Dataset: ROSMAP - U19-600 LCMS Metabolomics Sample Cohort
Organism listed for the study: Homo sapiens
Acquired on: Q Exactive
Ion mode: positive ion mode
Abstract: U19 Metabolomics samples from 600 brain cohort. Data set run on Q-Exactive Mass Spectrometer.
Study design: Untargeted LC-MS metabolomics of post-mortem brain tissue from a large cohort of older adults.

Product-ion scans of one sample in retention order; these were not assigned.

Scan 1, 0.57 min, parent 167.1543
167.1542;20.8, 146.0298;2.8, 143.9968;4.5, 128.0193;3.7, 125.9863;5.0, 120.9810;4.9, 109.0651;1.6, 102.9706;15.3, 85.9636;1.1, 84.9602;100.0

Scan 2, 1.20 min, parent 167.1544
167.1543;13.8, 146.0298;2.6, 143.9969;5.8, 128.0196;3.2, 125.9864;4.4, 120.9811;5.3, 118.0351;1.5, 109.0651;1.7, 102.9706;17.0, 85.9636;1.7, 84.9603;100.0, 56.9656;1.8

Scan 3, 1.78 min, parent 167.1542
167.1543;12.1, 146.0296;2.2, 143.9968;4.8, 128.0194;3.4, 125.9864;4.2, 120.9810;5.4, 109.0652;1.6, 102.9706;17.1, 89.0602;1.1, 84.9603;100.0, 81.0704;1.2, 56.9656;1.4

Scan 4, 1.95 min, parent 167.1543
167.1543;13.0, 146.0298;2.7, 143.9968;5.3, 128.0194;2.7, 126.9723;1.0, 125.9864;3.7, 123.0806;1.4, 120.9810;5.5, 109.0651;2.3, 102.9707;16.2, 84.9603;100.0, 56.9656;1.2

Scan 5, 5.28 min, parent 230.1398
230.1400;100.0, 189.1134;9.9, 187.8085;5.8, 125.8763;5.3, 111.1130;5.4, 87.8866;4.7, 84.0927;5.3, 82.9455;5.0, 75.0912;4.7, 57.0706;6.1

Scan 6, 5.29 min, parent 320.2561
320.2561;100.0, 299.3051;1.1, 273.9678;1.0, 270.0334;1.3, 263.8474;1.4, 205.8477;1.1, 184.8891;2.4, 149.1322;1.3, 107.9671;1.7, 97.1230;1.1, 91.8880;1.9, 90.9771;2.1, 81.0704;1.5, 80.9484;3.0, 74.0175;0.9, 57.0705;1.0, 53.9300;0.9

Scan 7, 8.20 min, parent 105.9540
105.9541;8.9, 88.0510;5.1, 84.9215;4.4, 66.0345;57.0, 65.0772;4.0, 64.9280;100.0, 64.0165;34.1

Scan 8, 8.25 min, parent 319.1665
319.1664;100.0, 278.1400;1.4, 252.8759;6.7, 250.9155;1.7, 237.1125;1.1, 233.2013;1.1, 184.8890;41.3, 172.9974;0.9, 150.9385;1.0, 136.9946;0.9, 90.9771;15.1, 84.9338;0.8, 64.9782;1.3

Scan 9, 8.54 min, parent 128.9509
113.9639;77.7, 112.9670;1.2, 111.9686;5.0, 97.0080;1.5, 96.0098;8.0, 87.0046;100.0, 86.0069;6.3, 84.0450;1.0, 77.9994;14.2, 72.9377;1.3

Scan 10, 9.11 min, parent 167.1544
167.1542;13.1, 146.0300;3.7, 143.9967;5.3, 128.0194;4.5, 126.9720;1.1, 125.9864;3.9, 120.9810;4.7, 118.0352;1.9, 110.0090;1.0, 102.9706;14.1, 85.9637;1.5, 84.9603;100.0, 81.0705;1.1

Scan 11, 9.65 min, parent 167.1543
167.1543;11.3, 146.0299;3.2, 143.9968;4.7, 128.0194;4.2, 125.9865;4.0, 120.9810;5.8, 118.0351;1.4, 102.9706;15.0, 85.9637;1.1, 84.9603;100.0, 56.9656;1.4
